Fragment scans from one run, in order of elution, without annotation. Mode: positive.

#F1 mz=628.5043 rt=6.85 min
<MZ>133.0840 135.0770 150.0900 200.1451 216.9275 219.1700 221.0954 233.0982 255.1509 289.1653 291.1827 315.1637 317.9010 322.8852 350.0055 369.7820 371.2570 398.7866 401.2109 404.2306 626.0129 626.9196</MZ>
<relInt>92 70 100 75 72 82 67 68 97 93 77 67 67 68 75 70 70 72 78 70 93 72</relInt>

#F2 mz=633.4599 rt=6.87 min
<MZ>114.9955 118.0939 160.9577 165.1692 184.8924 196.9337 231.2086 251.1730 280.8854 295.8849 313.1832 317.2444 400.8358 407.4258 485.3331 511.4316 518.2828 538.4075 547.1158 553.4003 629.7079 630.0775</MZ>
<relInt>60 56 70 59 56 65 68 73 70 59 86 67 68 78 59 60 65 57 67 100 62 76</relInt>

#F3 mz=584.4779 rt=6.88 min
<MZ>102.0865 157.1024 177.1138 178.1643 184.9005 206.1533 212.1607 236.9824 255.1570 301.1532 308.2058 311.2921 312.3006 357.2664 368.3515 368.3897 405.2151 511.3101 521.4641 534.1164 581.8553 582.3547</MZ>
<relInt>41 35 38 53 44 40 41 34 41 42 33 35 36 38 100 35 37 61 59 39 38 35</relInt>

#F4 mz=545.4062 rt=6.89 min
<MZ>133.9502 159.9391 165.0872 167.9845 218.8603 282.8301 287.8463 313.1945 330.1134 348.2347 349.1784 373.2725 387.1310 399.7285 452.5502 461.8621 477.0982 496.3170 497.3419 538.0748 543.6827 545.4001</MZ>
<relInt>3 4 3 3 4 3 4 4 2 2 5 3 3 4 3 3 4 3 3 3 3 100</relInt>

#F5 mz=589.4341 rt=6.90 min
<MZ>117.0902 145.1374 191.1804 193.0315 255.0329 255.1028 332.7260 333.1545 398.2138 403.3940 425.7010 462.2214 466.7427 497.2531 517.2952 556.8984 562.3745 564.6282 568.5558 570.3987 584.1762 589.4254</MZ>
<relInt>6 6 6 7 6 6 6 5 5 5 5 8 6 6 5 7 6 6 5 6 6 100</relInt>

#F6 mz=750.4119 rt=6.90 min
<MZ>236.1343 264.9363 401.1823 407.9480 462.1615 540.7143 545.0411 624.9964 648.2575 654.3193 654.4294 663.4398 693.3546 694.3464 695.3553 696.3781 709.3810 710.3900 711.3742 712.3776 712.3928 713.3746</MZ>
<relInt>11 11 12 13 11 12 12 12 12 12 11 11 37 14 24 27 100 28 49 12 19 19</relInt>

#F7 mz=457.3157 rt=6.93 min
<MZ>115.8894 139.8866 163.1494 181.1121 182.9920 185.1144 185.1496 234.0684 235.0560 246.0888 296.1897 299.1532 313.8150 339.2310 373.3305 384.8671 397.1980 409.8037 411.3120 422.2137 431.1683 455.3877</MZ>
<relInt>100 63 51 72 62 58 90 48 48 70 59 62 56 52 62 56 52 65 54 61 55 68</relInt>

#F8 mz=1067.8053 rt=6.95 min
<MZ>140.9974 241.2079 260.7286 277.0987 313.1770 314.1763 315.1807 316.1887 319.7628 334.9006 380.4478 409.2476 462.8636 537.3977 538.4026 545.1666 553.3836 554.3884 555.2714 555.3641 556.3772 559.3860</MZ>
<relInt>10 9 12 9 44 11 10 11 11 13 13 10 11 30 15 9 100 37 24 10 11 11</relInt>

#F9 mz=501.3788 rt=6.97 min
<MZ>128.1132 135.9175 169.9947 173.0943 175.9339 189.1709 201.1143 213.0221 230.1138 240.1484 244.8658 270.1415 279.0764 305.1448 311.1122 341.1760 351.1783 403.2254 421.2481 423.1703 446.2289 501.3759</MZ>
<relInt>10 11 10 10 10 12 12 13 10 12 11 12 10 12 11 12 12 13 11 13 11 100</relInt>

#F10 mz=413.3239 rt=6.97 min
<MZ>102.9852 119.0842 158.9687 171.0577 181.1197 183.9864 188.1403 211.1380 212.1370 230.8874 251.1977 289.0493 301.7954 319.8369 323.2669 328.2387 344.7477 366.7671 381.3755 383.1890 397.9991 413.3243</MZ>
<relInt>8 9 7 8 5 8 13 11 14 9 7 8 9 9 6 5 8 11 8 10 10 100</relInt>

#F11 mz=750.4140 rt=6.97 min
<MZ>204.9515 214.1304 265.1789 265.2016 303.9985 332.1484 403.1855 469.9467 613.8743 637.2861 655.3012 678.3192 679.4017 693.3516 694.3451 695.3542 708.7983 709.3806 709.4767 710.3738 711.3747 712.3714</MZ>
<relInt>15 12 12 14 13 12 12 13 13 20 22 16 25 28 13 22 18 100 13 37 68 51</relInt>

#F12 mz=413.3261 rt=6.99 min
<MZ>104.0607 160.9500 177.9756 186.1257 186.8895 187.1100 217.0971 250.1203 264.7354 291.3520 336.3591 353.1734 360.1385 361.7078 373.2494 379.3188 393.3551 393.7895 395.0149 397.7888 402.9782 413.3218</MZ>
<relInt>6 6 5 5 7 7 7 9 7 5 5 7 5 6 7 7 6 8 5 8 5 100</relInt>

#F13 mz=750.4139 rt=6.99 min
<MZ>71.0644 111.0534 269.1091 271.8228 333.0623 345.1068 351.0818 372.9072 448.1784 544.5671 691.7238 693.3452 694.3305 695.1149 695.3514 696.3345 709.2339 709.3745 710.3829 711.3805 712.3757 713.3938</MZ>
<relInt>16 19 15 16 17 16 19 20 16 17 16 57 20 17 35 19 16 100 85 94 47 28</relInt>

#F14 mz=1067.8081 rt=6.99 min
<MZ>129.9787 197.9068 233.9312 252.9298 263.1954 313.1805 314.1813 315.1772 443.8236 517.3222 526.3475 533.2929 537.3919 538.3950 553.3864 554.3918 555.2567 555.2899 555.3947 599.2819 720.9701 758.6412</MZ>
<relInt>9 11 12 11 9 48 18 9 11 10 10 9 22 10 100 20 20 18 30 10 9 10</relInt>

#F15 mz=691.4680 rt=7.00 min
<MZ>113.1354 159.0919 180.1382 256.9563 279.8254 287.1671 306.2066 313.1857 379.1715 389.9440 424.1787 449.1944 464.9641 478.8736 487.1893 505.9858 509.0888 571.9684 580.2140 613.0174 689.5057 689.7151</MZ>
<relInt>50 54 68 64 43 53 47 100 49 78 53 61 64 44 43 78 54 49 53 60 50 60</relInt>

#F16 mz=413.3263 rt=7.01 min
<MZ>138.9302 144.0797 150.9716 176.1326 182.0913 193.8624 197.1268 202.1607 202.9227 217.8872 220.9860 222.8450 227.1532 270.0182 270.0672 302.1460 333.9658 352.3741 366.8293 387.4177 397.3094 413.3260</MZ>
<relInt>12 9 11 10 11 9 11 11 9 10 12 9 10 11 10 10 9 11 12 12 14 100</relInt>

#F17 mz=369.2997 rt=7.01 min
<MZ>95.0897 108.0951 120.0946 148.1287 158.9642 164.1019 198.1285 201.1122 214.1224 221.0807 221.8567 229.1133 232.1740 236.1272 264.1397 266.9135 292.1944 296.1832 310.1346 340.2183 358.2758 369.2971</MZ>
<relInt>23 29 25 24 26 23 30 27 29 27 24 25 45 30 93 29 39 27 33 26 33 100</relInt>

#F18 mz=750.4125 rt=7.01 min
<MZ>178.0078 209.1335 236.1929 269.8710 333.0607 423.8681 476.2343 493.3426 559.6789 631.3910 631.4531 693.3530 694.3451 695.3471 696.3282 696.3698 709.3858 710.3922 711.3845 712.3746 713.3640 747.8649</MZ>
<relInt>9 9 9 9 9 8 11 9 8 10 9 32 16 16 11 9 100 67 40 24 16 8</relInt>

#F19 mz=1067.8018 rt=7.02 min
<MZ>129.9858 263.2032 313.1790 314.1828 315.1734 346.9551 369.2043 418.6920 436.3089 465.9055 484.3477 528.9958 537.3919 538.3942 546.5255 551.4008 553.2530 553.3885 554.2578 554.3858 555.3797 556.3981</MZ>
<relInt>10 11 78 28 12 11 14 10 12 10 11 13 22 11 12 13 79 100 48 24 35 20</relInt>

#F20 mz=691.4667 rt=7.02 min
<MZ>107.9648 162.1279 162.9489 283.1420 313.1599 313.2029 315.1849 367.1267 380.9145 390.9673 401.8371 447.2906 531.2918 545.3535 551.4455 553.3948 555.3411 582.5668 591.3188 607.3694 613.2306 689.3298</MZ>
<relInt>79 74 67 76 57 88 71 100 90 74 71 69 76 81 67 67 91 57 59 62 71 55</relInt>

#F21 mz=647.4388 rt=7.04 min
<MZ>122.0963 145.0871 147.1176 160.9577 199.0257 291.1127 317.1841 343.2234 354.2255 374.7816 434.7963 441.3116 469.3654 472.2070 497.2933 537.3996 590.0410 599.1654 599.8087 602.4048 607.3980 647.4336</MZ>
<relInt>18 20 17 27 17 18 21 17 21 17 16 16 16 15 16 18 28 28 17 17 16 100</relInt>

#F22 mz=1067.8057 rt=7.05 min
<MZ>224.1361 226.9549 240.9608 244.8477 313.1780 314.1886 323.2139 419.1722 442.1859 457.1988 537.3872 539.3802 553.2579 553.3206 553.3885 553.5547 554.2537 554.3845 555.2645 555.3745 556.4068 765.5099</MZ>
<relInt>17 18 16 17 46 33 18 18 17 15 18 16 100 26 100 17 38 49 20 15 17 20</relInt>

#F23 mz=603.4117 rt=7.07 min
<MZ>143.0230 167.0777 184.8923 201.0045 229.1882 259.1722 270.1125 284.1941 285.2419 316.8757 329.1053 332.8349 346.7691 385.7342 475.2523 501.4384 529.3245 557.4152 600.3204 601.3742 601.4572 603.4047</MZ>
<relInt>22 13 25 12 12 19 16 13 11 16 16 14 14 17 13 17 15 14 16 13 21 100</relInt>

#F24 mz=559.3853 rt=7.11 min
<MZ>172.0540 202.1265 313.1700 313.2652 314.1253 316.1676 327.1585 348.2126 352.8109 388.6915 420.1060 429.2939 437.7147 461.2209 461.7554 475.4175 483.4451 513.3870 521.7869 556.3916 557.4531 559.3776</MZ>
<relInt>14 12 11 11 10 14 10 10 8 9 8 8 10 9 9 10 9 10 13 12 12 100</relInt>

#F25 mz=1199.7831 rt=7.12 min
<MZ>46.0472 219.1756 233.0888 344.1279 447.3279 526.9919 534.8342 537.3946 538.3998 553.3957 554.0513 555.3779 601.8725 665.6796 673.8647 686.4103 803.6185 855.2023 858.6341 897.5529 943.9027 1199.7764</MZ>
<relInt>42 36 26 25 26 42 29 100 52 26 25 26 31 29 34 26 32 25 35 26 25 93</relInt>

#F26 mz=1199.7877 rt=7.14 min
<MZ>117.0922 123.9439 219.1757 220.1783 334.0229 355.9202 387.7692 388.8595 392.1438 463.2570 527.8000 536.2935 537.3914 538.3943 575.8349 581.8831 738.5568 836.6531 839.4418 954.6758 1125.2234 1199.7737</MZ>
<relInt>27 24 20 34 24 24 27 23 19 19 19 24 59 21 26 21 19 23 19 21 24 100</relInt>

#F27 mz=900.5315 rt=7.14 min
<MZ>47.9560 107.9789 132.0129 163.1161 182.0908 219.1727 278.0036 309.1824 316.1423 316.9178 368.2592 450.2239 463.8827 470.2835 515.8107 537.3823 538.3868 544.2977 546.3145 563.2029 569.4415 897.6646</MZ>
<relInt>26 26 29 28 29 78 25 25 28 25 23 29 25 24 23 100 26 24 27 32 25 23</relInt>

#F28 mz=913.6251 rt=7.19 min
<MZ>158.9687 169.1989 185.8866 219.0013 283.8548 301.2079 351.2753 358.1653 397.2605 398.2211 399.0596 399.2087 400.2119 401.2046 401.2973 537.3672 537.3970 539.3720 539.4090 578.4263 733.6207 911.6488</MZ>
<relInt>21 22 26 21 19 20 19 18 21 20 25 100 38 38 20 35 33 31 47 20 19 21</relInt>

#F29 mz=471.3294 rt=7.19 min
<MZ>133.0944 164.0426 174.0881 178.9964 202.9901 213.0976 230.8330 249.2017 284.2171 302.0340 325.1089 343.2121 350.8949 356.2580 382.1611 385.2373 416.2546 418.2468 422.3763 428.2914 429.9366 471.3252</MZ>
<relInt>14 13 16 19 25 14 18 16 19 13 18 15 16 14 14 20 13 19 17 15 22 100</relInt>

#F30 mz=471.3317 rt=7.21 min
<MZ>65.8950 98.9911 134.0123 137.0244 157.9866 174.1040 204.1375 227.1826 270.1941 284.7914 288.2278 326.2550 327.1688 343.9650 385.2415 397.3044 406.9995 433.2904 437.2187 468.2744 469.3906 471.3282</MZ>
<relInt>15 17 18 13 17 19 17 19 16 15 18 18 20 14 13 19 14 21 17 18 13 100</relInt>

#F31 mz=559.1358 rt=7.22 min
<MZ>123.0746 165.1127 184.8894 216.9207 225.0575 278.9137 280.8150 291.8889 299.0633 341.0366 342.8474 343.1239 350.3249 373.0992 409.3640 419.7668 481.3373 513.3998 515.2957 517.3626 557.3630 559.1337</MZ>
<relInt>64 73 100 67 52 56 67 59 64 64 77 55 50 52 48 53 55 59 55 53 58 94</relInt>

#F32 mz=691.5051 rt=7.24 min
<MZ>118.9692 125.1301 162.9332 171.1386 173.0761 184.8895 193.8869 289.0598 352.8143 357.2020 363.1855 383.2986 431.1306 461.3059 476.4026 515.2959 523.0783 636.3275 645.4224 646.4746 681.6677 688.4401</MZ>
<relInt>76 73 71 63 86 68 100 70 60 79 89 75 75 63 63 63 86 65 68 70 62 79</relInt>

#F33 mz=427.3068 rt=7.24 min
<MZ>113.9306 154.0759 170.9330 173.0840 177.1533 181.9781 182.9325 184.0190 184.1081 216.1655 233.1281 240.1086 241.8047 253.0025 259.1817 265.1209 311.3162 320.3038 324.2199 424.1581 427.3018</MZ>
<relInt>22 24 23 22 16 14 27 28 28 22 18 19 21 9 28 31 26 24 20 12 100</relInt>

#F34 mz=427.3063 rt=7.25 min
<MZ>93.0528 120.0876 121.0777 158.0966 185.9789 188.0966 194.1501 198.0690 198.9664 229.1969 240.0837 268.2019 293.2232 293.2539 317.1765 330.0985 339.2634 368.2018 368.2629 424.3463 425.3800 427.3040</MZ>
<relInt>15 16 11 16 21 15 5 17 13 15 18 11 15 5 18 7 22 14 16 15 17 100</relInt>

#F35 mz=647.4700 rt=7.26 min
<MZ>131.0336 147.1149 148.9506 235.0342 247.9590 274.0947 280.1848 291.1120 331.2133 355.8375 411.2426 449.2994 456.7767 516.1724 537.4032 561.3358 561.3914 562.3909 569.9323 624.7368 645.5020 647.4612</MZ>
<relInt>14 22 15 15 16 17 14 24 15 18 16 20 18 15 19 19 22 16 15 16 14 100</relInt>

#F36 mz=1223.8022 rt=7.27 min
<MZ>240.9583 242.9523 255.7800 409.1440 411.1372 418.8984 486.8022 537.3402 537.3806 566.8904 577.2772 577.3271 578.3303 579.3297 581.3326 618.3604 647.7246 709.3754 709.4040 711.3735 712.3852 903.9191</MZ>
<relInt>17 12 11 29 12 12 18 15 27 14 20 100 40 64 27 12 13 20 20 12 22 12</relInt>

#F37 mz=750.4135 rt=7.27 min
<MZ>317.0544 331.1485 425.2405 450.1398 471.1584 488.1778 489.1550 599.2469 631.4327 655.2959 693.3470 694.3517 695.3386 696.3452 708.8724 709.3767 710.3837 711.0150 711.3762 712.3812 713.3869</MZ>
<relInt>5 4 5 4 4 5 5 4 7 5 37 11 19 6 6 100 56 5 56 20 6</relInt>

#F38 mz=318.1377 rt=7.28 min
<MZ>67.8972 93.9168 105.0721 111.0427 114.0104 116.0062 121.1018 133.1035 136.0707 137.0942 141.0199 142.0261 143.0150 143.0799 144.9693 145.0628 145.9608 150.1261 160.1102 161.0937 178.1241 218.0804</MZ>
<relInt>20 17 18 22 53 16 17 47 19 17 100 32 40 15 18 24 17 17 27 21 39 19</relInt>

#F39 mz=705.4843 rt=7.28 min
<MZ>129.9944 173.0811 209.1500 250.9675 289.0155 325.1304 344.8142 369.3866 370.4010 384.9834 410.3186 446.9229 462.6786 498.4158 505.3227 537.3963 539.3997 622.0878 646.4003 659.4532 671.9373 682.0826</MZ>
<relInt>60 74 49 57 100 55 72 62 51 52 63 79 62 74 49 52 52 52 68 54 52 65</relInt>

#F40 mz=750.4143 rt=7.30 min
<MZ>315.0478 333.0756 404.1893 425.2487 433.1178 471.1557 489.1499 537.3933 631.4314 653.3079 656.3079 693.3455 694.3582 695.3414 696.3324 709.3793 710.3815 711.0756 711.3818 712.2405 712.3771 713.3665</MZ>
<relInt>5 6 6 5 8 9 6 12 7 10 9 19 15 21 9 100 41 7 77 5 32 6</relInt>

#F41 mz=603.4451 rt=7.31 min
<MZ>111.0406 145.0556 174.0698 205.9928 216.9766 219.1710 224.1506 257.1411 288.9106 309.1108 326.1973 385.3194 391.2928 513.3904 517.3653 522.8183 536.0029 537.3934 539.4002 553.3055 600.7048 603.4395</MZ>
<relInt>19 21 24 18 18 23 18 17 21 24 21 18 18 18 18 21 23 46 43 19 22 100</relInt>

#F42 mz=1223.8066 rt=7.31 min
<MZ>222.9602 240.9577 242.9613 286.0320 352.8139 409.1500 411.1378 412.1409 430.2297 432.1019 529.8000 537.3817 576.8286 577.3268 578.3394 579.3297 580.3254 581.3247 651.3972 709.3777 710.3757 711.3813</MZ>
<relInt>9 14 9 10 11 28 9 10 9 10 9 14 11 100 21 81 25 12 9 22 17 17</relInt>

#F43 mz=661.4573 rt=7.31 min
<MZ>117.0943 197.2239 218.9984 220.9971 227.1914 259.0308 301.1299 327.0871 348.2007 363.1644 383.1442 446.8136 447.3102 495.2692 537.3971 551.3149 552.3355 560.2987 607.3575 614.2147 615.4238 657.9158</MZ>
<relInt>52 59 66 59 59 75 67 56 75 48 69 49 55 55 47 100 62 49 51 71 51 64</relInt>

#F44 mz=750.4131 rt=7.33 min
<MZ>178.8793 203.1432 253.0877 388.2014 487.1570 487.1853 507.1906 537.3959 653.3170 654.3330 677.3242 693.3400 694.3541 695.3461 696.3493 709.3781 710.3823 711.3791 712.3859 713.3752</MZ>
<relInt>4 4 4 4 4 4 5 5 6 5 4 20 11 7 8 100 31 35 19 8</relInt>

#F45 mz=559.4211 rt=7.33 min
<MZ>114.0814 147.1221 166.1012 177.1001 207.0340 213.1645 256.8251 307.8837 341.1649 377.2780 483.3696 484.3503 487.2941 519.2996 521.3720 546.2769 551.1304 556.8458 557.1747 557.4190 557.4942 559.4149</MZ>
<relInt>10 14 13 11 15 16 15 12 11 10 13 11 10 21 10 12 16 13 11 11 14 100</relInt>

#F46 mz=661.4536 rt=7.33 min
<MZ>175.1349 220.9881 279.1462 311.2983 332.1302 383.1413 440.1866 442.6999 491.3314 493.2569 495.2682 495.3057 497.5097 551.3163 552.3320 580.3426 607.3896 618.4889 623.3892 659.4226 659.7651 661.4505</MZ>
<relInt>13 17 15 13 14 13 13 14 13 15 13 14 13 17 18 13 32 13 14 16 17 100</relInt>

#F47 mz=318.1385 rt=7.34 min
<MZ>62.9556 65.0029 95.0525 100.0692 105.0721 107.9892 114.0107 115.0151 116.0092 121.0996 133.1004 138.0874 141.0210 142.0225 142.9704 143.0156 144.0123 145.0652 160.1100 161.0934 234.9975 303.1627</MZ>
<relInt>13 16 14 17 15 17 63 14 14 15 22 23 100 13 14 25 16 13 16 29 14 17</relInt>

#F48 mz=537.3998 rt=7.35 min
<MZ>113.0104 117.0879 127.0319 149.0429 155.0755 163.9815 197.9794 203.0298 205.9872 235.1777 296.3056 328.0369 369.1986 371.2061 374.2148 385.1632 404.9260 430.7832 438.0971 508.9042 527.3932 535.3075</MZ>
<relInt>55 55 57 61 64 53 61 68 62 62 56 64 72 53 52 58 78 60 58 53 62 100</relInt>

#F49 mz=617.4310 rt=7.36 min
<MZ>103.0519 105.0701 122.1115 147.0908 166.9309 175.0086 177.0764 198.7672 203.1433 240.9579 242.9546 269.1513 309.2544 333.2486 338.1169 401.2782 409.1445 473.2795 538.3928 577.3314 578.3321 615.1130</MZ>
<relInt>35 39 52 34 39 36 43 34 38 74 43 39 34 62 36 40 55 34 38 100 48 39</relInt>

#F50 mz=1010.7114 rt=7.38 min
<MZ>496.2927 497.2974 537.3921 538.3958 539.3925</MZ>
<relInt>51 14 100 35 11</relInt>

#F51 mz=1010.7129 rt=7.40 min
<MZ>496.2917 497.2951 497.3478 498.1847 498.2955 537.3913 538.3970 539.3918 540.3893</MZ>
<relInt>72 16 5 4 5 100 48 14 4</relInt>

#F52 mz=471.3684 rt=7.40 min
<MZ>98.9177 105.0782 131.0723 161.1291 164.1497 174.0277 180.9376 192.0701 196.1046 201.0211 250.0579 253.1763 306.1222 307.1320 312.3044 352.8400 362.0064 362.1817 363.1897 430.2172 446.6578 469.3626</MZ>
<relInt>45 59 50 63 61 51 48 59 52 43 80 59 100 59 63 45 62 78 54 44 44 43</relInt>

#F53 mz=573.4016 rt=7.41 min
<MZ>126.9242 155.0903 168.9393 175.9524 222.9393 236.9911 240.9584 248.7620 252.8534 332.1846 343.1273 383.3332 471.4926 481.4024 496.2763 527.3746 539.8436 544.2087 560.3221 569.8275 571.6630 573.3992</MZ>
<relInt>16 18 20 18 15 17 22 15 14 20 16 14 15 16 15 19 21 15 16 19 18 100</relInt>

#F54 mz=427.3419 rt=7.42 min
<MZ>90.9755 95.0874 136.1147 183.1153 212.1426 224.8422 228.1673 257.1025 266.2332 268.2048 270.2329 270.7043 273.0969 282.1737 288.3253 293.7992 302.7814 356.3141 359.2808 392.2458 424.3217 427.3395</MZ>
<relInt>29 22 20 28 21 25 22 25 28 21 29 27 22 28 20 26 21 21 23 27 28 100</relInt>

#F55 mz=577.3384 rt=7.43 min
<MZ>94.0750 106.1315 135.0070 166.9152 168.9346 170.9310 222.9459 240.9557 242.9592 244.9497 273.1956 290.2855 348.1484 409.1395 410.1530 411.1502 475.2338 476.1932 537.4251 574.3950 575.4070 577.3378</MZ>
<relInt>23 26 24 20 40 57 23 100 25 22 19 23 19 52 19 19 20 22 22 39 37 30</relInt>

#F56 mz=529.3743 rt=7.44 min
<MZ>98.0585 104.9354 104.9972 115.0224 119.0212 121.0908 143.0141 145.0125 159.1217 161.0230 189.1545 235.1684 245.1150 273.1859 274.1803 293.1890 361.7943 426.3904 483.3665 501.3706 527.4126 529.3676</MZ>
<relInt>13 20 26 14 14 12 33 18 12 16 15 15 13 14 12 12 13 13 14 14 12 100</relInt>

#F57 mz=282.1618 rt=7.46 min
<MZ>105.0416 106.0543 107.0535 120.0537 120.0843 131.0838 135.0783 154.0652 155.0805 163.0678 181.2297 183.0687 184.0720 184.1156 197.1095 198.1110 210.0963 224.1184 226.0960 227.1001 266.1315 282.1594</MZ>
<relInt>22 26 22 44 42 23 44 95 26 24 22 52 45 46 23 23 30 24 100 44 29 50</relInt>

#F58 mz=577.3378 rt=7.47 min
<MZ>96.9090 148.9603 168.9371 170.9322 188.9410 232.9123 240.9564 242.9563 259.2424 409.1574 410.1505 411.1346 425.4091 438.1972 445.3215 513.3773 539.3539 541.3434 574.3956 574.4382 575.3777 577.3337</MZ>
<relInt>17 17 23 40 29 16 100 41 17 36 24 16 16 17 16 18 19 17 25 22 19 24</relInt>

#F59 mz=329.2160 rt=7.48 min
<MZ>91.0497 103.9044 110.9170 128.9798 144.9359 145.0965 154.9516 154.9863 162.9339 167.0775 168.1392 178.9539 180.9471 181.9861 190.9606 194.9275 217.9924 222.1319 222.9907 224.9799 233.9858 235.0154</MZ>
<relInt>31 37 35 29 46 37 30 33 89 29 29 32 100 36 33 31 29 29 29 33 29 35</relInt>

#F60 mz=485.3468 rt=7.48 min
<MZ>93.0413 105.9821 111.1120 163.0780 214.7688 221.0534 224.1120 227.1736 266.1751 273.1894 297.2486 342.3279 346.7539 387.1973 390.9072 445.2459 467.4306 472.3794 482.4034 483.3525 483.4663 485.3424</MZ>
<relInt>10 6 10 11 14 10 12 10 17 9 9 11 8 11 8 9 11 7 13 10 8 100</relInt>

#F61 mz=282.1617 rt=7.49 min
<MZ>100.1092 107.0523 115.9536 119.0892 120.0549 121.0953 123.0777 133.0945 149.1110 151.0473 156.8952 163.9510 185.1239 198.1140 210.0781 210.1301 226.0962 227.0865 240.1825 242.0555 253.1069 265.0560</MZ>
<relInt>20 20 21 24 25 20 22 22 19 23 22 23 24 23 20 25 100 20 22 19 20 21</relInt>

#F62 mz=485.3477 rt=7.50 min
<MZ>124.1190 142.9825 163.1492 173.1363 185.1304 225.0695 246.9479 265.0658 301.2772 303.3016 340.1881 350.0233 369.3487 374.1804 376.3048 400.2617 427.2874 427.3450 456.6707 471.2468 483.4095 485.3466</MZ>
<relInt>18 20 17 26 22 20 20 23 23 18 24 16 20 16 21 16 18 18 18 21 16 100</relInt>

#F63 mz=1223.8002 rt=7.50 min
<MZ>240.9543 242.9499 409.1460 410.1449 411.1375 424.2974 429.2398 537.3821 538.3999 577.3307 578.3330 579.3292 580.3306 581.3238 709.3767 710.3794 711.3793 712.3725 1096.9875</MZ>
<relInt>11 5 26 6 9 4 4 13 8 100 18 36 19 5 31 16 12 8 5</relInt>

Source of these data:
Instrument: maXis
Sample: run type: standard; dose: 10 µM; extract: methanol
Title: NIH Pharmacologically Active Library
